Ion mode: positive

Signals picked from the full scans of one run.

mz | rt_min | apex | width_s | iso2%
214.918 | 7.12 | 1.4e4 | 7 | -
84.960 | 7.12 | 1.1e4 | 8 | -
363.311 | 7.12 | 9.2e3 | 3 | -
184.002 | 7.12 | 4.2e3 | 5 | -
118.122 | 7.13 | 1.5e4 | 6 | -
441.297 | 7.13 | 1.5e4 | 3 | -
385.291 | 7.13 | 1.4e4 | 3 | -
143.996 | 7.13 | 8.3e3 | 8 | -
167.011 | 7.13 | 7.6e3 | 8 | -
128.019 | 7.13 | 5.1e3 | 8 | -
530.321 | 7.13 | 2.3e4 | 3 | -
273.646 | 7.13 | 9.6e3 | 3 | -
396.383 | 7.13 | 6.0e3 | 3 | -
503.243 | 7.13 | 5.7e3 | 4 | -
217.104 | 7.13 | 5.4e3 | 8 | -
367.320 | 7.14 | 8.7e3 | 4 | -
221.120 | 7.14 | 6.3e3 | 3 | -
403.283 | 7.15 | 1.7e4 | 3 | -
397.242 | 7.15 | 3.9e3 | 3 | -
413.221 | 7.15 | 2.8e4 | 3 | -
294.671 | 7.15 | 2.7e4 | 4 | -
311.258 | 7.15 | 2.3e4 | 3 | -
184.112 | 7.15 | 1.9e4 | 3 | -
237.222 | 7.15 | 1.7e4 | 3 | -
329.269 | 7.15 | 1.6e4 | 3 | -
351.250 | 7.15 | 9.5e3 | 3 | -
219.210 | 7.15 | 7.1e3 | 3 | -
110.009 | 7.15 | 6.3e3 | 8 | -
430.208 | 7.15 | 4.0e3 | 3 | -
458.801 | 7.15 | 3.9e3 | 2 | -
237.219 | 7.16 | 1.6e4 | 3 | -
550.628 | 7.16 | 1.3e4 | 2 | -
634.339 | 7.16 | 8.4e3 | 3 | -
186.981 | 7.16 | 4.1e3 | 8 | -
428.335 | 7.16 | 4.7e3 | 8 | -
488.357 | 7.17 | 2.3e4 | 6 | -
134.116 | 7.17 | 5.8e3 | 8 | -
229.139 | 7.17 | 3.8e3 | 8 | -
361.234 | 7.18 | 1.1e4 | 7 | -
184.985 | 7.18 | 9.5e3 | 8 | -
507.272 | 7.18 | 2.2e4 | 2 | -
570.275 | 7.18 | 8.2e3 | 3 | -
225.911 | 7.18 | 5.1e3 | 8 | -
526.549 | 7.19 | 1.7e4 | 3 | -
582.233 | 7.19 | 1.1e4 | 4 | 38
586.241 | 7.19 | 8.7e3 | 3 | -
354.295 | 7.19 | 7.4e3 | 9 | -
421.270 | 7.19 | 5.6e3 | 5 | -
197.172 | 7.20 | 1.5e4 | 59 | -
409.165 | 7.20 | 6.3e3 | 2 | -
588.343 | 7.20 | 5.4e3 | 4 | -
828.541 | 7.20 | 5.2e3 | 2 | -
359.150 | 7.21 | 2.9e4 | 3 | 33
285.221 | 7.21 | 2.3e4 | 3 | -
325.200 | 7.21 | 1.3e4 | 3 | 24
347.195 | 7.21 | 7.2e3 | 2 | -
267.210 | 7.21 | 6.8e3 | 3 | -
567.269 | 7.21 | 8.1e3 | 6 | -
422.727 | 7.21 | 7.5e3 | 2 | -
507.241 | 7.21 | 3.9e3 | 2 | -
506.294 | 7.22 | 1.1e4 | 4 | -
504.778 | 7.22 | 7.4e3 | 4 | -
567.274 | 7.22 | 6.9e3 | 3 | -
496.288 | 7.22 | 5.3e3 | 3 | -
253.652 | 7.22 | 2.2e4 | 5 | -
717.962 | 7.22 | 7.1e3 | 3 | -
468.562 | 7.22 | 7.0e3 | 3 | -
563.273 | 7.22 | 5.4e3 | 6 | -
735.415 | 7.22 | 4.3e3 | 5 | -
592.470 | 7.22 | 4.0e3 | 21 | -
254.641 | 7.22 | 3.9e3 | 3 | -
469.116 | 7.23 | 3.5e4 | 3 | -
450.334 | 7.23 | 3.2e4 | 3 | 3
484.251 | 7.23 | 2.4e4 | 5 | -
953.622 | 7.23 | 2.2e4 | 3 | 30
478.317 | 7.23 | 1.3e4 | 3 | -
261.643 | 7.23 | 1.1e4 | 3 | -
736.936 | 7.23 | 1.0e4 | 3 | -
425.300 | 7.23 | 9.7e3 | 3 | -
566.453 | 7.23 | 7.3e3 | 18 | -
991.581 | 7.23 | 7.2e3 | 4 | -
561.251 | 7.23 | 6.6e3 | 5 | -
976.608 | 7.23 | 5.3e3 | 3 | -
487.306 | 7.23 | 5.0e3 | 3 | -
785.582 | 7.23 | 4.9e3 | 6 | -
745.924 | 7.23 | 4.7e3 | 3 | -
762.591 | 7.23 | 4.6e3 | 4 | -
970.095 | 7.23 | 4.6e3 | 3 | -
262.630 | 7.23 | 4.4e3 | 3 | -
477.315 | 7.24 | 3.0e4 | 3 | -
716.593 | 7.24 | 2.1e4 | 3 | 18
987.567 | 7.24 | 1.9e4 | 3 | 61
471.921 | 7.24 | 1.5e4 | 2 | -
975.611 | 7.24 | 1.5e4 | 3 | 21
470.546 | 7.24 | 1.5e4 | 1 | -
423.285 | 7.24 | 1.4e4 | 3 | -
478.322 | 7.24 | 1.4e4 | 4 | -
926.552 | 7.24 | 1.1e4 | 3 | 24
468.106 | 7.24 | 9.7e3 | 2 | -
244.654 | 7.24 | 8.4e3 | 5 | -
734.569 | 7.24 | 6.7e3 | 5 | -
447.281 | 7.24 | 6.6e3 | 4 | -
427.259 | 7.24 | 5.7e3 | 3 | -
908.542 | 7.24 | 5.6e3 | 3 | -
950.620 | 7.24 | 5.4e3 | 3 | -
265.666 | 7.24 | 5.4e3 | 4 | -
262.627 | 7.24 | 4.4e3 | 3 | -
785.590 | 7.24 | 4.2e3 | 3 | -
265.166 | 7.24 | 1.3e4 | 4 | -
463.250 | 7.24 | 8.5e3 | 5 | -
513.263 | 7.24 | 7.9e3 | 4 | -
274.171 | 7.24 | 5.6e3 | 4 | -
502.260 | 7.25 | 1.3e4 | 5 | -
273.156 | 7.25 | 4.8e3 | 6 | -
508.605 | 7.25 | 5.0e3 | 2 | -
525.251 | 7.25 | 4.8e3 | 5 | -
534.302 | 7.26 | 1.1e4 | 6 | -
507.333 | 7.26 | 4.6e3 | 2 | -
271.616 | 7.26 | 4.4e3 | 6 | -
379.283 | 7.26 | 9.7e3 | 3 | -
274.673 | 7.26 | 7.8e3 | 4 | -
294.619 | 7.26 | 4.1e3 | 5 | -
572.263 | 7.27 | 6.7e3 | 3 | -
473.299 | 7.27 | 4.9e3 | 3 | -
401.266 | 7.27 | 4.4e3 | 3 | -
808.581 | 7.28 | 2.4e4 | 4 | -
802.533 | 7.28 | 1.9e4 | 4 | -
778.532 | 7.28 | 1.8e4 | 4 | -
804.548 | 7.28 | 1.1e4 | 4 | -
485.111 | 7.28 | 5.7e3 | 3 | 31
835.662 | 7.28 | 5.6e3 | 4 | -
388.393 | 7.28 | 5.5e3 | 3 | -
854.562 | 7.28 | 4.7e3 | 4 | 21
867.537 | 7.28 | 4.3e3 | 4 | -
282.277 | 7.28 | 3.9e3 | 1 | -
828.548 | 7.28 | 5.7e3 | 5 | -
834.600 | 7.29 | 3.9e3 | 5 | -
317.179 | 7.29 | 1.5e4 | 3 | -
104.106 | 7.29 | 1.1e4 | 7 | -
335.150 | 7.29 | 9.2e3 | 3 | -
496.339 | 7.29 | 5.2e3 | 4 | -
560.370 | 7.29 | 4.1e3 | 3 | -
456.404 | 7.30 | 3.5e4 | 3 | 4
538.385 | 7.30 | 4.5e3 | 3 | -
751.412 | 7.31 | 1.0e4 | 2 | -
609.374 | 7.31 | 4.0e3 | 3 | -
492.572 | 7.32 | 1.4e4 | 2 | -
265.650 | 7.32 | 1.0e4 | 4 | -
482.416 | 7.32 | 8.6e3 | 4 | -
530.293 | 7.32 | 7.0e3 | 3 | -
487.249 | 7.32 | 5.4e3 | 3 | -
536.308 | 7.32 | 4.7e3 | 2 | -
320.331 | 7.32 | 4.2e3 | 4 | -
197.120 | 7.33 | 3.2e4 | 3 | -
245.227 | 7.33 | 1.8e4 | 3 | -
746.565 | 7.33 | 6.0e3 | 4 | -
423.259 | 7.33 | 5.5e3 | 3 | -
534.389 | 7.33 | 5.2e3 | 4 | -
189.131 | 7.33 | 5.0e3 | 3 | -
206.106 | 7.33 | 4.0e3 | 3 | -
337.274 | 7.34 | 3.5e4 | 3 | -
439.236 | 7.34 | 3.3e4 | 3 | 4
355.284 | 7.34 | 1.9e4 | 3 | -
319.195 | 7.34 | 8.3e3 | 3 | -
536.409 | 7.34 | 6.0e3 | 4 | -
374.258 | 7.34 | 5.4e3 | 2 | -
393.229 | 7.34 | 5.0e3 | 3 | -
456.226 | 7.34 | 4.6e3 | 3 | -
167.011 | 7.35 | 5.5e3 | 18 | -
552.329 | 7.37 | 7.7e3 | 14 | -
702.535 | 7.37 | 6.4e3 | 3 | -
340.392 | 7.37 | 2.0e4 | 3 | -
134.117 | 7.37 | 6.5e3 | 17 | -
326.305 | 7.38 | 8.3e3 | 3 | -
214.917 | 7.38 | 6.6e3 | 11 | -
118.122 | 7.38 | 1.8e4 | 10 | -
658.509 | 7.38 | 8.4e3 | 3 | -
128.019 | 7.38 | 4.2e3 | 12 | -
437.190 | 7.38 | 3.9e3 | 16 | -
361.234 | 7.39 | 1.4e4 | 17 | -
184.985 | 7.39 | 1.1e4 | 18 | 39
142.979 | 7.39 | 7.7e3 | 18 | -
143.959 | 7.39 | 7.2e3 | 19 | -
217.104 | 7.39 | 6.8e3 | 19 | -
229.139 | 7.39 | 4.9e3 | 14 | -
371.264 | 7.39 | 7.0e3 | 28 | -
110.008 | 7.39 | 5.2e3 | 18 | -
472.366 | 7.39 | 4.0e3 | 3 | -
614.481 | 7.41 | 1.1e4 | 3 | -
751.394 | 7.41 | 7.8e3 | 2 | 15
496.339 | 7.41 | 1.5e4 | 3 | -
225.911 | 7.41 | 5.3e3 | 19 | -
472.359 | 7.41 | 4.3e3 | 9 | -
428.335 | 7.42 | 6.0e3 | 11 | -
265.650 | 7.42 | 7.3e3 | 4 | -
530.293 | 7.42 | 6.2e3 | 3 | -
487.249 | 7.42 | 4.0e3 | 3 | -
320.331 | 7.42 | 4.0e3 | 4 | -
733.400 | 7.43 | 1.2e4 | 2 | -
492.572 | 7.43 | 8.7e3 | 3 | -
125.085 | 7.43 | 6.4e3 | 10 | -
536.308 | 7.43 | 5.1e3 | 3 | -
570.456 | 7.43 | 1.4e4 | 3 | -
516.345 | 7.43 | 4.2e3 | 2 | -
538.386 | 7.44 | 1.8e4 | 3 | -
308.189 | 7.44 | 4.1e3 | 2 | -
560.370 | 7.44 | 7.9e3 | 3 | -
536.406 | 7.45 | 5.1e3 | 3 | -
526.429 | 7.46 | 1.6e4 | 3 | -
165.091 | 7.46 | 5.8e3 | 3 | -
435.180 | 7.46 | 1.3e4 | 5 | -
351.218 | 7.47 | 3.6e4 | 3 | 13
802.532 | 7.47 | 2.4e4 | 3 | -
518.360 | 7.47 | 1.9e4 | 3 | 9
779.535 | 7.47 | 1.7e4 | 3 | -
293.225 | 7.47 | 1.3e4 | 3 | -
809.584 | 7.47 | 1.2e4 | 6 | -
329.574 | 7.47 | 1.1e4 | 2 | -
735.392 | 7.47 | 9.8e3 | 2 | 36
717.415 | 7.47 | 9.4e3 | 3 | -
727.565 | 7.47 | 7.4e3 | 7 | -
382.165 | 7.47 | 5.9e3 | 3 | -
531.387 | 7.47 | 5.0e3 | 3 | -
259.170 | 7.47 | 4.9e3 | 3 | -
834.593 | 7.47 | 4.6e3 | 6 | -
452.170 | 7.47 | 4.4e3 | 4 | -
383.166 | 7.47 | 4.1e3 | 2 | -
128.061 | 7.47 | 4.0e3 | 2 | -
410.254 | 7.47 | 3.9e3 | 3 | -
389.172 | 7.47 | 5.1e3 | 3 | -
247.167 | 7.47 | 4.8e3 | 6 | -
269.227 | 7.47 | 4.2e3 | 3 | -
510.317 | 7.47 | 4.0e3 | 14 | -
487.359 | 7.48 | 9.4e3 | 3 | -
229.142 | 7.48 | 4.3e3 | 3 | -
453.156 | 7.48 | 4.2e3 | 5 | 34
583.322 | 7.48 | 2.1e4 | 11 | -
482.405 | 7.48 | 1.4e4 | 3 | -
305.247 | 7.48 | 1.2e4 | 3 | -
502.325 | 7.48 | 8.0e3 | 5 | -
639.281 | 7.48 | 6.7e3 | 8 | -
624.318 | 7.48 | 6.3e3 | 11 | -
565.312 | 7.49 | 1.1e4 | 12 | -
443.332 | 7.50 | 1.8e4 | 3 | -
491.274 | 7.50 | 1.5e4 | 3 | -
438.379 | 7.50 | 9.3e3 | 3 | -
146.979 | 7.50 | 7.5e3 | 31 | -
421.351 | 7.50 | 7.1e3 | 3 | -
623.314 | 7.50 | 2.4e4 | 11 | -
645.300 | 7.50 | 3.9e3 | 19 | -
280.095 | 7.51 | 7.4e3 | 9 | -
255.946 | 7.51 | 6.3e3 | 1 | -
151.034 | 7.51 | 5.1e3 | 2 | -
319.196 | 7.51 | 4.3e3 | 2 | -
214.090 | 7.51 | 3.5e4 | 90 | -
399.307 | 7.51 | 1.9e4 | 3 | 6
118.122 | 7.51 | 1.6e4 | 4 | -
377.324 | 7.51 | 1.2e4 | 3 | -
355.283 | 7.52 | 1.8e4 | 3 | -
256.263 | 7.52 | 1.7e4 | 4 | -
343.285 | 7.52 | 7.2e3 | 16 | -
333.299 | 7.52 | 4.2e3 | 3 | -
546.485 | 7.52 | 1.0e4 | 7 | -
185.115 | 7.52 | 3.9e3 | 19 | -
125.082 | 7.53 | 6.1e3 | 6 | -
309.242 | 7.53 | 4.2e3 | 3 | -
149.081 | 7.53 | 4.0e3 | 18 | -
447.248 | 7.54 | 2.2e4 | 15 | -
378.297 | 7.54 | 4.4e3 | 9 | -
352.177 | 7.55 | 2.3e4 | 3 | 38
311.151 | 7.55 | 2.2e4 | 2 | 36
219.210 | 7.55 | 1.5e4 | 3 | -
334.205 | 7.55 | 9.8e3 | 3 | -
318.226 | 7.55 | 7.3e3 | 3 | -
238.222 | 7.55 | 7.0e3 | 3 | -
293.178 | 7.55 | 6.9e3 | 3 | -
255.232 | 7.55 | 6.0e3 | 3 | -
735.670 | 7.56 | 3.1e4 | 2 | -
796.547 | 7.56 | 1.6e4 | 2 | -
742.775 | 7.56 | 9.0e3 | 1 | -
755.493 | 7.56 | 6.3e3 | 2 | -
368.199 | 7.56 | 2.3e4 | 2 | -
714.737 | 7.56 | 2.3e4 | 2 | -
455.181 | 7.56 | 2.1e4 | 2 | -
721.190 | 7.56 | 2.0e4 | 3 | -
377.185 | 7.56 | 1.2e4 | 2 | -
473.416 | 7.56 | 1.2e4 | 2 | -
159.076 | 7.56 | 1.2e4 | 2 | -
753.358 | 7.56 | 8.7e3 | 2 | -
325.138 | 7.56 | 6.8e3 | 2 | -
529.257 | 7.56 | 5.9e3 | 3 | -
378.184 | 7.56 | 5.6e3 | 2 | -
360.210 | 7.56 | 5.4e3 | 3 | -
804.400 | 7.57 | 7.7e3 | 3 | -
703.447 | 7.57 | 6.0e3 | 3 | -
718.029 | 7.58 | 1.6e4 | 2 | -
429.156 | 7.58 | 3.9e3 | 6 | -
407.256 | 7.59 | 2.8e4 | 9 | -
712.452 | 7.59 | 1.9e4 | 2 | -
118.066 | 7.59 | 1.9e4 | 6 | -
739.391 | 7.59 | 1.5e4 | 2 | -
147.044 | 7.59 | 1.3e4 | 2 | -
768.565 | 7.59 | 1.0e4 | 3 | -
245.227 | 7.59 | 8.5e3 | 2 | -
605.550 | 7.59 | 7.4e3 | 16 | -
115.055 | 7.59 | 7.0e3 | 3 | -
358.166 | 7.59 | 6.9e3 | 4 | -
724.521 | 7.59 | 6.8e3 | 4 | -
588.442 | 7.59 | 6.6e3 | 3 | -
577.518 | 7.59 | 6.1e3 | 11 | -
614.451 | 7.59 | 6.0e3 | 3 | -
757.377 | 7.59 | 5.9e3 | 3 | -
185.132 | 7.59 | 5.5e3 | 2 | -
177.163 | 7.59 | 5.3e3 | 3 | -
189.125 | 7.59 | 4.1e3 | 3 | -
121.100 | 7.59 | 4.1e3 | 3 | -
653.437 | 7.59 | 4.1e3 | 3 | -
169.026 | 7.59 | 4.1e3 | 10 | -
448.252 | 7.59 | 4.0e3 | 15 | -
161.095 | 7.59 | 4.0e3 | 3 | -
235.169 | 7.59 | 3.1e4 | 3 | -
669.416 | 7.59 | 2.3e4 | 5 | 9
687.389 | 7.59 | 2.1e4 | 3 | 45
207.136 | 7.59 | 1.5e4 | 3 | -
794.568 | 7.59 | 1.3e4 | 3 | -
469.231 | 7.59 | 1.2e4 | 3 | -
411.181 | 7.59 | 1.2e4 | 5 | -
603.532 | 7.59 | 1.2e4 | 24 | -
744.562 | 7.59 | 1.1e4 | 38 | -
217.158 | 7.59 | 8.9e3 | 2 | -
792.585 | 7.59 | 8.9e3 | 3 | -
128.061 | 7.59 | 8.3e3 | 3 | -
755.368 | 7.59 | 8.0e3 | 3 | -
506.492 | 7.59 | 8.0e3 | 19 | -
627.534 | 7.59 | 7.8e3 | 13 | 26
223.170 | 7.59 | 7.4e3 | 3 | -
588.433 | 7.59 | 7.1e3 | 2 | -
203.180 | 7.59 | 7.0e3 | 3 | -
796.582 | 7.59 | 6.5e3 | 2 | -
131.085 | 7.59 | 6.3e3 | 3 | -
249.185 | 7.59 | 6.2e3 | 3 | -
850.551 | 7.59 | 6.1e3 | 3 | -
517.290 | 7.59 | 6.0e3 | 2 | -
171.117 | 7.59 | 6.0e3 | 3 | -
578.515 | 7.59 | 5.7e3 | 11 | -
790.562 | 7.59 | 5.6e3 | 5 | -
289.243 | 7.59 | 5.5e3 | 3 | -
135.118 | 7.59 | 5.4e3 | 3 | -
772.589 | 7.59 | 5.2e3 | 8 | -
770.611 | 7.59 | 5.1e3 | 3 | -
846.524 | 7.59 | 5.1e3 | 3 | -
191.179 | 7.59 | 5.0e3 | 3 | -
209.154 | 7.59 | 5.0e3 | 3 | -
728.565 | 7.59 | 5.0e3 | 2 | -
346.274 | 7.59 | 4.7e3 | 3 | -
400.171 | 7.59 | 4.4e3 | 3 | -
193.120 | 7.59 | 4.3e3 | 3 | -
175.147 | 7.59 | 4.1e3 | 3 | -
91.054 | 7.59 | 3.9e3 | 3 | -
546.357 | 7.59 | 3.9e3 | 3 | -
813.681 | 7.60 | 1.1e4 | 6 | 20
365.161 | 7.60 | 9.2e3 | 4 | -
675.431 | 7.60 | 6.8e3 | 3 | -
417.199 | 7.60 | 6.7e3 | 3 | -
592.471 | 7.60 | 6.7e3 | 5 | -
359.165 | 7.60 | 5.7e3 | 3 | -
746.571 | 7.60 | 5.5e3 | 17 | -
502.326 | 7.61 | 2.3e4 | 3 | -
484.435 | 7.61 | 1.1e4 | 3 | -
731.368 | 7.61 | 3.4e4 | 2 | -
715.662 | 7.61 | 1.6e4 | 2 | -
487.243 | 7.61 | 4.8e3 | 2 | -
510.448 | 7.62 | 5.4e3 | 4 | -
282.281 | 7.62 | 2.6e4 | 4 | -
313.273 | 7.62 | 2.4e4 | 3 | -
742.498 | 7.62 | 2.3e4 | 3 | -
425.287 | 7.62 | 8.4e3 | 3 | -
740.484 | 7.63 | 1.2e4 | 6 | -
738.470 | 7.64 | 6.1e3 | 3 | -
133.063 | 7.64 | 3.9e3 | 63 | -
125.085 | 7.65 | 6.4e3 | 7 | -
410.473 | 7.65 | 3.9e3 | 3 | -
149.082 | 7.66 | 3.9e3 | 4 | -
369.209 | 7.66 | 3.5e4 | 2 | -
353.233 | 7.66 | 6.9e3 | 2 | -
229.142 | 7.66 | 4.8e3 | 5 | -
229.139 | 7.67 | 5.1e3 | 9 | -
375.226 | 7.67 | 2.8e4 | 3 | -
506.359 | 7.67 | 8.4e3 | 4 | -
343.286 | 7.69 | 7.1e3 | 15 | -
795.509 | 7.69 | 4.8e3 | 5 | -
443.215 | 7.69 | 4.3e3 | 3 | -
362.243 | 7.69 | 4.1e3 | 8 | -
727.563 | 7.69 | 3.3e4 | 3 | -
281.247 | 7.69 | 2.6e4 | 3 | -
546.486 | 7.69 | 2.0e4 | 9 | 7
361.234 | 7.69 | 1.5e4 | 46 | -
246.228 | 7.69 | 1.5e4 | 3 | -
469.231 | 7.69 | 1.3e4 | 3 | -
344.243 | 7.69 | 1.2e4 | 3 | 15
